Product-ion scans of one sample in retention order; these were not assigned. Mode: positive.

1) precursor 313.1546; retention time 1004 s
91.0527  1061 | 105.0219  438 | 129.1449  133 | 183.0274  430 | 193.0953  444 | 203.1897  130 | 205.0667  640 | 206.0904  102 | 207.0688  652 | 209.0565  128 | 217.0030  7524 | 220.0301  128 | 231.2567  135 | 235.0856  2566 | 239.0909  123 | 253.1678  453 | 257.1524  149 | 263.2009  188 | 267.2142  225 | 281.2672  493 | 295.0923  10000

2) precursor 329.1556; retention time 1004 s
91.0532  191 | 98.9829  1624 | 105.0321  199 | 105.0685  511 | 117.0682  213 | 131.0837  128 | 133.0629  591 | 147.0784  100 | 174.9896  221 | 187.1090  10000 | 195.0327  149 | 199.1089  336 | 203.0442  166 | 207.1137  149 | 208.1162  119 | 209.0928  1080 | 213.1237  309 | 227.1394  623 | 227.1763  176 | 268.2597  1191 | 269.1861  2281

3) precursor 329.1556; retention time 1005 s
131.0300  357 | 133.0484  268 | 174.9979  216 | 187.1023  10000 | 188.1025  499 | 189.1673  378 | 193.1465  368 | 197.1420  586 | 202.9278  312 | 207.0733  646 | 208.1681  455 | 209.0506  1678 | 216.9976  258 | 227.1919  476 | 251.0186  1166 | 252.9702  3877 | 268.2667  2769 | 269.1403  7539 | 273.0323  1531 | 285.2749  280 | 311.1860  2312 | 312.1867  252

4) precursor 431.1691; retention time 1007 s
159.1066  278 | 201.1419  102 | 213.1275  183 | 215.1057  1326 | 223.0961  336 | 241.1733  1356 | 243.0611  550 | 271.2099  3035 | 279.0966  1495 | 319.0434  1984 | 320.9402  453 | 335.1449  10000 | 353.1794  872 | 375.1199  8857

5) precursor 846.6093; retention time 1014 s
467.4159  188 | 509.4875  163 | 562.1581  1028 | 564.3221  1063 | 566.4026  163 | 594.3365  183 | 618.1373  256 | 639.6970  363 | 661.7126  10000 | 679.4531  309 | 702.6403  197 | 748.6572  310 | 759.6372  1219 | 783.4469  241 | 786.6107  181 | 788.5327  159 | 802.4078  335 | 803.3331  264 | 810.2311  266 | 819.3582  140 | 828.2292  285 | 829.5005  278

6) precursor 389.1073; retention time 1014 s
126.1180  262 | 149.0216  341 | 184.8881  286 | 233.0885  232 | 255.2238  235 | 270.1141  265 | 277.0352  2271 | 307.6946  248 | 307.8697  279 | 333.0970  10000 | 371.2878  389

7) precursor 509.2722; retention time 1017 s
184.0670  4454 | 185.0180  745 | 293.1250  493 | 365.3383  504 | 424.9870  1265 | 429.3070  571 | 449.2000  870 | 450.7887  1348 | 451.5503  721 | 452.3653  527 | 453.2878  10000 | 454.1957  2123 | 465.4566  1215 | 466.1999  621 | 473.3165  1434 | 478.3552  510 | 490.2821  689 | 491.3434  8775 | 492.3326  871 | 496.2739  556 | 500.7355  3496 | 501.3596  655

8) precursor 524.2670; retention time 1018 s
95.0846  349 | 105.0684  250 | 106.0484  4602 | 107.0837  310 | 108.0430  544 | 119.0838  463 | 120.9645  5771 | 121.0995  335 | 129.0525  240 | 145.9957  654 | 155.0079  452 | 164.0060  6748 | 184.0706  1255 | 195.0000  424 | 203.1764  592 | 265.2476  254 | 269.2213  330 | 339.2845  5483 | 361.2688  5576 | 383.2503  5884 | 463.2128  438 | 481.2255  10000

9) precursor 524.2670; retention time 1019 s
163.8972  380 | 339.2784  6255 | 383.2876  505 | 401.3841  292 | 419.3282  844 | 438.9955  103 | 463.3180  486 | 464.2776  312 | 481.2365  5933 | 506.2916  10000 | 507.4477  475 | 515.5584  128

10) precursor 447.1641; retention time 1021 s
141.1114  256 | 147.0577  141 | 159.1391  206 | 177.0330  213 | 205.0392  190 | 215.1283  654 | 223.0166  776 | 241.1175  334 | 243.0769  208 | 258.9790  1115 | 271.2011  941 | 279.0738  1425 | 289.1913  178 | 307.3136  114 | 335.0856  5742 | 387.1814  115 | 391.0839  6079 | 392.1572  158 | 429.1163  671 | 430.1623  252 | 431.2160  165 | 447.1585  10000

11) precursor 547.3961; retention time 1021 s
90.0620  841 | 121.0631  2208 | 133.0841  10000 | 134.0874  2410 | 165.0885  3025 | 166.0920  1334 | 177.1095  3213 | 178.1127  872 | 207.9945  692 | 209.1142  1702 | 210.1173  1299 | 247.2023  1321 | 248.2053  2068 | 291.2276  3357 | 292.2312  5825 | 316.1781  616 | 336.2562  1069 | 403.2272  1364 | 404.2306  3274 | 460.2451  747 | 530.3685  2612 | 547.4009  580

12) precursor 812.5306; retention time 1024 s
207.9151  9248 | 451.3696  184 | 454.3090  857 | 508.3441  233 | 528.6221  438 | 580.4723  205 | 605.5665  9956 | 606.3729  357 | 627.5938  6523 | 645.5913  352 | 711.6592  247 | 714.6498  3953 | 715.5649  487 | 724.2070  533 | 725.5884  10000 | 727.2117  196 | 733.6846  184 | 753.5238  478 | 768.1198  334 | 794.4099  287 | 796.3336  232 | 812.5265  1908

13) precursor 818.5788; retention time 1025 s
415.4370  220 | 453.2206  276 | 521.0670  297 | 533.1348  266 | 562.5954  210 | 564.1644  355 | 575.6204  185 | 577.4808  241 | 610.1126  502 | 631.6587  287 | 633.7106  10000 | 664.9141  417 | 687.5723  242 | 710.1174  251 | 718.7833  247 | 731.5195  740 | 758.3813  210 | 782.3611  249 | 800.6339  1304 | 801.5327  261 | 810.0880  275 | 818.5710  1583

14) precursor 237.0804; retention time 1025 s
105.0321  390 | 116.9665  10000 | 117.0683  233 | 134.9767  1039 | 152.9870  253 | 195.0332  7378 | 223.0605  320 | 227.9220  133 | 237.0768  3298

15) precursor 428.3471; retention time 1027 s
98.9829  10000 | 101.0583  279 | 111.0425  768 | 129.0527  504 | 208.9501  6436 | 276.0912  117 | 309.2733  246 | 318.9179  1306 | 338.1403  119 | 343.2179  133 | 370.9560  295

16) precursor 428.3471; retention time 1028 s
129.1180  508 | 208.9525  1165 | 222.9825  247 | 235.0870  321 | 243.3008  283 | 262.1039  286 | 269.1975  2183 | 270.2454  1558 | 287.3002  393 | 299.1667  497 | 309.2563  565 | 318.8386  10000 | 341.0801  1276 | 355.1868  471 | 365.2627  294 | 368.0935  362 | 372.2511  292 | 379.0755  261 | 383.2009  248 | 384.2515  416 | 410.2434  1151 | 411.3281  1469

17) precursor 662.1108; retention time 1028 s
95.0842  182 | 109.0998  168 | 114.0534  146 | 170.1151  5806 | 198.1095  10000 | 505.0370  141 | 547.0476  1132

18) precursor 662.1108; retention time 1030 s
170.0533  2026 | 198.0248  10000 | 265.2532  222 | 291.2329  286 | 335.2242  147 | 491.4897  211 | 500.7050  145 | 525.4782  182 | 542.4205  511 | 564.5373  145 | 575.0798  243 | 576.6823  149 | 589.2374  149 | 598.6903  157 | 600.4811  140 | 601.9905  464 | 617.4963  729 | 618.5994  107 | 626.4720  109 | 635.2772  163 | 644.4365  504 | 645.5990  355

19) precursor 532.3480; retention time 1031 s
195.0001  190 | 375.2444  120 | 391.1768  643 | 431.2094  1954 | 441.2723  136 | 486.4385  281 | 487.3178  10000 | 488.2981  151 | 514.3423  385 | 515.3433  1153 | 523.8548  193 | 524.4597  141 | 532.3507  535

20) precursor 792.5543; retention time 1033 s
395.2925  679 | 499.1142  591 | 508.1971  920 | 588.5609  740 | 605.6136  2756 | 606.7117  2197 | 607.5869  10000 | 618.0508  827 | 652.4030  508 | 687.7451  944 | 694.4656  620 | 705.4739  1577 | 707.5267  802 | 711.4805  529 | 717.4077  1932 | 733.4987  1564 | 748.3994  682 | 756.5275  772 | 765.5083  903 | 774.5975  2239 | 775.6675  4819 | 784.1483  1161

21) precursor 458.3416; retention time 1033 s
93.0686  227 | 121.0631  8979 | 133.0841  10000 | 135.0789  211 | 147.0784  1302 | 149.0935  341 | 163.1084  243 | 165.0886  8447 | 177.1094  1450 | 191.1049  199 | 209.1141  3081 | 221.1325  176 | 227.1242  808 | 247.2021  3335 | 251.7993  156 | 271.1503  706 | 291.2275  4919 | 315.1758  7461 | 316.7322  159 | 359.8282  190 | 385.8773  158 | 441.3124  263

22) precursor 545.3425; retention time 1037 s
184.0233  1720 | 307.2056  577 | 327.1406  706 | 406.4641  1753 | 407.3500  2079 | 415.4964  656 | 429.0594  637 | 445.4179  716 | 447.4588  776 | 459.9676  606 | 485.2950  1963 | 485.9768  797 | 487.3116  4248 | 488.2323  693 | 489.3110  1365 | 510.3799  908 | 513.2559  720 | 525.2671  855 | 526.4964  3982 | 527.4246  10000 | 528.4474  1833 | 529.3530  697

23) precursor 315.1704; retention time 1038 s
117.0015  10000 | 120.9794  302 | 193.0403  1830 | 195.0141  1407 | 219.0619  367 | 237.0708  282 | 297.1164  1681

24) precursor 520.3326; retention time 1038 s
104.1057  4136 | 113.0583  674 | 124.9981  114 | 184.0706  10000 | 258.1066  197 | 337.2689  241 | 502.3218  786 | 520.3315  1460

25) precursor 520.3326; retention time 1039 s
113.0207  109 | 183.9881  3120 | 502.3991  10000 | 503.4702  1493

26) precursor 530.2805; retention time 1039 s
91.0531  2595 | 93.0686  1808 | 95.0843  1819 | 103.0376  10000 | 105.0685  1830 | 107.0841  1196 | 109.0996  873 | 117.0683  920 | 119.0839  3311 | 121.0995  1534 | 131.0837  1514 | 133.0993  2372 | 145.0988  724 | 147.1147  875 | 157.0473  4255 | 157.0988  872 | 161.1302  759 | 171.1144  842 | 203.1763  2147 | 269.2226  692 | 330.2745  1276 | 389.2622  1509

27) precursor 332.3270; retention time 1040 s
91.0530  376 | 119.0839  3330 | 136.1101  1340 | 212.2341  1007 | 214.2494  106 | 240.2649  378 | 248.1971  51 | 290.2434  285 | 332.3264  10000

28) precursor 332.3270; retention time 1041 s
83.0848  383 | 116.9838  491 | 119.0140  5383 | 136.0542  5609 | 151.0390  458 | 188.1758  378 | 211.0360  641 | 212.2394  10000 | 240.2775  2706 | 255.1491  554 | 272.1874  650 | 276.2528  523 | 277.0342  761 | 286.1899  538 | 287.2781  574 | 289.0247  727 | 290.2879  4033 | 297.2899  1263 | 304.7442  361 | 314.2433  4215 | 315.2719  7396 | 316.0461  742

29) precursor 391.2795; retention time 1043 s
113.0500  2861 | 133.0791  243 | 148.9606  7642 | 166.9660  1604 | 177.0893  347 | 193.1292  194 | 195.1246  1159 | 247.1617  144 | 260.2501  440 | 261.1081  2297 | 275.1980  143 | 279.0853  10000 | 313.1616  114 | 329.4073  179 | 331.1468  312 | 333.1730  151 | 335.0240  834 | 345.3255  139 | 347.3148  154 | 355.3116  172 | 373.2177  1316 | 374.4378  203

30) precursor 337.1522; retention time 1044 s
123.0759  337 | 149.1801  137 | 161.1765  209 | 205.1349  122 | 223.2455  195 | 247.1859  124 | 249.2280  275 | 259.1671  352 | 263.1030  142 | 273.1967  132 | 277.1811  211 | 279.0807  603 | 281.1643  256 | 291.2410  248 | 292.1144  332 | 295.1559  104 | 305.2754  152 | 307.1432  170 | 309.3620  111 | 319.1890  1985 | 320.2533  223 | 337.1555  10000

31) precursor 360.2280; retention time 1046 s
91.0528  1191 | 105.0320  630 | 117.0683  992 | 119.0839  8403 | 153.0889  543 | 177.0719  484 | 229.9205  5503 | 231.9178  1528 | 239.9165  820 | 240.2650  1570 | 268.2944  964 | 269.9622  2435 | 271.9577  1193 | 280.8083  1174 | 281.1105  541 | 281.9525  573 | 282.1160  1105 | 302.8448  627 | 318.8509  648 | 319.8558  999 | 320.8499  10000 | 330.8456  1921

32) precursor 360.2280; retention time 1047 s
164.0817  750 | 207.1110  464 | 230.0330  535 | 240.2571  544 | 242.1584  909 | 253.2227  604 | 258.0826  920 | 275.0128  525 | 281.0515  892 | 298.1638  887 | 300.2903  1169 | 300.9634  487 | 302.2687  1307 | 304.2805  731 | 315.2259  10000 | 316.0362  618 | 317.1425  1466 | 318.1132  646 | 324.3008  475 | 325.1553  3442 | 342.2329  6177 | 343.1969  7837

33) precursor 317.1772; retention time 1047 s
91.0530  978 | 92.0564  967 | 105.0327  186 | 106.0848  1190 | 107.0885  143 | 117.0682  8984 | 118.0716  10000 | 119.0748  3044 | 122.0671  137 | 129.1568  115 | 144.9290  109 | 149.8496  124 | 255.2293  403 | 256.2311  457 | 269.0332  112 | 276.9603  159

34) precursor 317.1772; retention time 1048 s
106.1387  217 | 117.0200  10000 | 118.0630  9824 | 119.0193  4263 | 121.0877  178 | 122.0912  436 | 193.0749  884 | 194.0468  2179 | 195.0401  2001 | 196.1495  718 | 197.0559  505 | 211.1449  143 | 219.1519  157 | 229.0956  104 | 238.1601  122 | 239.1931  173 | 255.1032  216 | 256.2546  158 | 261.1600  165 | 271.2550  159 | 298.1837  104 | 299.1545  4312

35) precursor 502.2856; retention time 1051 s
269.3122  110 | 287.2542  224 | 359.2633  165 | 361.2989  4595 | 441.2441  316 | 459.3309  140 | 484.3000  7129 | 485.3694  10000

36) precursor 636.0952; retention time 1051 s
102.9916  899 | 112.0742  10000 | 129.9861  1011 | 133.0837  1636 | 172.0941  4371 | 184.0705  4416 | 201.1044  1038 | 246.9987  1080 | 272.7880  1452 | 335.7489  1179 | 386.3533  1019 | 445.7878  1241 | 473.2953  2654 | 573.0646  7208 | 575.2536  1455 | 576.0730  4834 | 631.2183  1072 | 636.0978  1367

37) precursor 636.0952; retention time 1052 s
283.1494  100 | 337.2000  223 | 400.3223  119 | 420.8602  104 | 472.4400  104 | 493.3472  116 | 551.2307  318 | 573.1365  252 | 574.5197  113 | 575.3367  220 | 576.2829  173 | 578.3199  174 | 591.9331  238 | 593.3103  164 | 595.7015  133 | 600.5653  161 | 601.1922  4680 | 603.4617  318 | 617.8859  417 | 618.9942  10000 | 619.8275  328 | 627.8031  302

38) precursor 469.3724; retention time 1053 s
104.1057  10000 | 158.2072  1945 | 184.0711  3608 | 257.8011  2146 | 335.1272  2045 | 407.9008  2272 | 413.0530  5482 | 426.2113  2197 | 429.0842  2451

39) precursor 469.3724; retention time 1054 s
205.1940  586 | 267.3105  794 | 293.2012  936 | 311.3112  709 | 331.1861  735 | 348.6671  1460 | 355.2621  1299 | 371.0615  530 | 381.0959  823 | 384.0294  1172 | 398.3620  579 | 408.9950  1176 | 411.2690  2012 | 413.4042  872 | 423.4721  571 | 424.4440  613 | 433.2864  1233 | 439.1081  548 | 441.8467  562 | 451.3043  10000 | 452.3187  8853 | 460.9762  765

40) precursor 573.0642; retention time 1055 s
95.0481  250 | 109.0634  6558 | 123.8901  201 | 124.9358  1207 | 124.9985  360 | 127.0735  1521 | 133.0846  237 | 167.9774  3323 | 184.0707  10000 | 185.0748  480 | 185.9879  1753 | 198.9714  172 | 255.2289  228 | 283.2592  238 | 301.0737  173 | 429.2327  202 | 511.2119  2224 | 512.2167  297 | 517.0368  718 | 529.2205  1013 | 530.2300  201 | 573.0641  476

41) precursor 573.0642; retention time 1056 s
184.1163  7576 | 185.0546  730 | 309.3538  778 | 383.3271  1485 | 415.6870  915 | 458.8055  1085 | 485.3976  884 | 488.2784  1964 | 495.3163  916 | 499.3813  887 | 511.2437  5554 | 512.2291  3234 | 513.4503  770 | 515.5436  989 | 517.1884  1064 | 528.3337  2280 | 529.8128  809 | 537.4662  948 | 554.4534  2297 | 555.4393  10000 | 556.4977  4175 | 565.1978  988

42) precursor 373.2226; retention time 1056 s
91.0528  1087 | 105.0321  3566 | 105.0682  1560 | 111.0421  1061 | 167.0835  1826 | 187.0939  4819 | 193.0984  5947 | 227.1248  701 | 236.9440  568 | 241.1190  3037 | 246.9569  2672 | 254.2438  3714 | 269.1132  2098 | 284.2603  825 | 295.0744  10000 | 296.0774  1050 | 317.1122  4151 | 344.2830  546 | 355.2644  552 | 357.0621  971 | 358.1635  696 | 363.9551  674

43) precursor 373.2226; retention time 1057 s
105.0560  1141 | 144.9765  1069 | 153.0533  988 | 187.2134  1159 | 193.1061  3699 | 241.2832  701 | 243.2172  948 | 251.2141  678 | 254.2275  1176 | 269.0574  7656 | 295.1518  4854 | 309.2852  991 | 313.1548  3438 | 315.1406  1008 | 317.1524  6909 | 330.0381  652 | 331.3715  1120 | 337.2844  2710 | 349.9658  663 | 355.2763  10000 | 356.4415  3540 | 357.1376  5908

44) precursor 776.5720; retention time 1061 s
184.1186  845 | 356.1721  216 | 392.3880  524 | 429.2074  261 | 537.3291  285 | 547.9784  278 | 572.1263  583 | 591.7108  10000 | 592.3881  375 | 655.3687  353 | 691.3186  699 | 692.2435  502 | 713.1453  302 | 716.7808  406 | 720.3346  588 | 730.4530  786 | 733.5298  705 | 734.5790  200 | 741.4937  243 | 758.3873  1487 | 759.6238  2729 | 761.6339  567

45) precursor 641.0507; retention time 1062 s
339.2733  1476 | 370.1944  1471 | 399.2375  2733 | 479.1433  2257 | 502.5431  2120 | 531.2510  1532 | 538.1669  1567 | 556.1807  2895 | 578.3968  1856 | 581.3533  6206 | 584.4813  2140 | 585.3081  2405 | 597.2665  3096 | 602.2401  1669 | 604.4320  3098 | 608.5865  2511 | 614.8675  1608 | 621.2765  1520 | 622.4444  3891 | 623.4520  10000 | 624.4808  2078 | 631.8525  2519

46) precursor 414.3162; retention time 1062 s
105.0320  806 | 111.0423  1198 | 117.0676  1029 | 121.0629  2913 | 129.0522  780 | 130.0483  952 | 133.0840  1862 | 148.0588  673 | 165.0885  2617 | 220.2435  690 | 269.8717  610 | 271.1503  3938 | 291.2231  694 | 302.1414  1492 | 326.9215  2499 | 326.9617  2365 | 331.1029  591 | 333.8802  724 | 344.2558  640 | 344.9712  10000 | 370.0226  691 | 379.1350  651

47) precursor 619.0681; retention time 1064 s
291.2636  622 | 292.3240  817 | 295.1133  662 | 335.0665  444 | 380.3785  443 | 401.0659  889 | 447.2924  822 | 448.3130  856 | 505.5397  454 | 532.3040  541 | 555.9641  899 | 558.4136  995 | 559.3769  1643 | 561.3001  527 | 563.1694  1694 | 573.7083  2189 | 574.6422  2800 | 585.5093  677 | 597.8697  577 | 601.2262  10000 | 602.2081  3418 | 609.5562  884

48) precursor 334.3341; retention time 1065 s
119.0840  2418 | 120.0872  3198 | 121.0906  828 | 212.2343  237 | 213.2376  759 | 214.2405  468 | 215.2529  146 | 216.2560  119 | 334.3332  10000

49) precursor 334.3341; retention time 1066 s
119.1028  4168 | 120.1320  6454 | 121.0815  1270 | 167.0717  798 | 180.1037  619 | 201.0061  581 | 212.2440  2775 | 213.1981  10000 | 214.2622  9949 | 222.0941  532 | 249.1105  588 | 265.8839  950 | 274.3043  1532 | 275.0690  537 | 276.2400  576 | 277.0520  509 | 280.8227  541 | 290.1911  570 | 298.2095  805 | 299.3296  812 | 316.3202  8249 | 317.2787  2168

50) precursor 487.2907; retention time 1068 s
146.9791  139 | 263.0423  188 | 281.1257  141 | 319.1046  2561 | 375.1666  10000 | 431.2278  1221

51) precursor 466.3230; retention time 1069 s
104.1057  2484 | 124.9981  188 | 181.0235  675 | 184.0706  1086 | 185.0738  71 | 240.0960  1057 | 325.2694  377 | 466.3221  10000

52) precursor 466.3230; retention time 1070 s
104.1440  4549 | 125.0346  398 | 181.1182  3068 | 184.0531  2184 | 185.1071  462 | 240.1563  3352 | 241.1114  327 | 325.3200  10000 | 346.3943  315 | 381.1140  324 | 388.2427  751 | 403.1158  302 | 405.8315  428 | 407.3065  1587 | 409.2390  407 | 410.7877  360 | 421.4003  1425 | 434.2254  823 | 447.4103  556 | 448.2919  2154 | 449.4359  5250 | 457.9123  551

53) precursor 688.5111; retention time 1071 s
95.0841  1215 | 97.0998  1385 | 99.1153  428 | 111.1158  665 | 117.0893  1272 | 121.1002  776 | 123.1181  407 | 131.0676  542 | 133.0840  10000 | 137.9468  365 | 172.9529  414 | 177.1093  1848 | 259.9279  406 | 263.0709  357 | 394.2171  367 | 496.4730  432 | 524.3883  573 | 546.5028  454 | 667.9057  447

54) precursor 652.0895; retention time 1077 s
100.1077  360 | 115.0739  4280 | 133.0846  470 | 143.0683  10000 | 171.0625  1776 | 184.0699  1897 | 236.1838  357 | 309.1166  370 | 422.3501  428 | 547.0431  524 | 567.5264  440

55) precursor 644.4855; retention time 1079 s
97.0999  427 | 99.1155  239 | 111.1152  303 | 113.1308  242 | 117.0894  1211 | 131.0679  364 | 133.0841  10000 | 135.1001  156 | 155.0349  114 | 161.1155  174 | 169.1935  221 | 175.0949  205 | 177.1094  2842 | 181.7938  124 | 221.1340  340 | 221.1922  117 | 257.2439  454 | 267.7139  113 | 306.8303  105 | 314.3390  117 | 461.3342  107 | 487.9082  111

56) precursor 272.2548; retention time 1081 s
128.0970  153 | 166.1697  123 | 209.2258  206 | 244.2470  667 | 254.2532  1719 | 255.2034  10000 | 256.0929  209

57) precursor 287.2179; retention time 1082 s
163.0307  332 | 172.9374  300 | 177.0286  10000 | 177.8394  231 | 184.1517  177 | 187.1176  390 | 201.2093  171 | 205.0478  220 | 213.1817  667 | 223.0957  562 | 224.9167  458 | 226.1827  148 | 227.2450  676 | 231.1500  743 | 234.2894  374 | 239.0568  391 | 241.1773  359 | 245.2225  884 | 255.1986  626 | 267.1519  351 | 269.1593  8032 | 270.2038  1390

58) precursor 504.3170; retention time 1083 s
107.0675  405 | 108.0426  1947 | 132.0568  383 | 188.0820  378 | 229.7542  441 | 233.0893  1335 | 234.0936  1210 | 251.1003  5161 | 252.1039  3933 | 297.0609  3333 | 298.0640  2700 | 363.2801  623 | 375.1668  10000 | 431.2278  7427 | 487.2900  1895

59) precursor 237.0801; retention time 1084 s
91.0531  176 | 105.0322  153 | 116.9664  8052 | 117.0683  531 | 133.0630  1575 | 134.9767  1031 | 152.9869  282 | 195.0331  10000 | 227.9218  203 | 237.0800  575

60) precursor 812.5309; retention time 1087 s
207.9241  10000 | 356.3053  385 | 454.2951  550 | 465.9055  421 | 492.4393  216 | 528.3587  383 | 603.6344  236 | 605.6968  9780 | 627.5667  5972 | 645.5763  848 | 650.2787  283 | 682.4402  355 | 714.5470  4241 | 725.5563  9634 | 753.5616  207 | 768.2133  516 | 775.8606  227 | 776.6569  270 | 794.6031  897 | 795.4487  496 | 796.5729  291 | 803.9229  247

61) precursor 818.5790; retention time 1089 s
184.0459  235 | 229.1199  524 | 335.1114  226 | 444.3311  211 | 457.4886  189 | 572.4218  324 | 576.0800  218 | 578.2858  514 | 633.6754  10000 | 634.7612  285 | 646.5088  208 | 673.1854  226 | 687.7307  381 | 715.8995  199 | 720.6694  536 | 729.1976  217 | 731.6525  2094 | 758.0012  255 | 772.8718  196 | 783.4681  216 | 800.6813  1068 | 801.6133  3093

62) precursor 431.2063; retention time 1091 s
95.0244  281 | 98.9830  1938 | 117.0683  241 | 140.9844  76 | 161.0339  74 | 161.0702  292 | 165.0885  107 | 208.9502  788 | 210.9470  370 | 225.0408  1227 | 225.0642  419 | 281.1264  116 | 318.9179  78 | 320.9148  174 | 337.1878  224 | 375.1678  72 | 431.2051  10000

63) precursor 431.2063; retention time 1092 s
140.9345  216 | 161.0421  605 | 164.9864  413 | 208.8756  928 | 210.9281  338 | 224.9770  5874 | 281.1927  464 | 309.2051  163 | 311.2377  356 | 312.3341  178 | 318.8616  4834 | 320.0796  213 | 320.8689  10000 | 327.1521  182 | 335.1333  375 | 337.1869  856 | 343.0759  195 | 373.0506  171 | 375.1251  2017 | 385.2422  242 | 404.0308  193 | 413.2131  878

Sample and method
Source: Homo sapiens
Acquired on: LTQ Orbitrap Velos
Study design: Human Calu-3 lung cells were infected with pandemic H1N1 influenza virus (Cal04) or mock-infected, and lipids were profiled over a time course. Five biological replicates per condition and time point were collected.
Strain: Calu-3
Method: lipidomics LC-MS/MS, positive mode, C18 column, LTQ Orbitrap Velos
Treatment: pandemic H1N1 influenza virus (Cal04)
Material: cultured lung cells, lipid extract
Extract: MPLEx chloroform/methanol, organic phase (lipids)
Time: 24 h
Dataset: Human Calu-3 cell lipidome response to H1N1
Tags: omics, lipidomics, H7N9
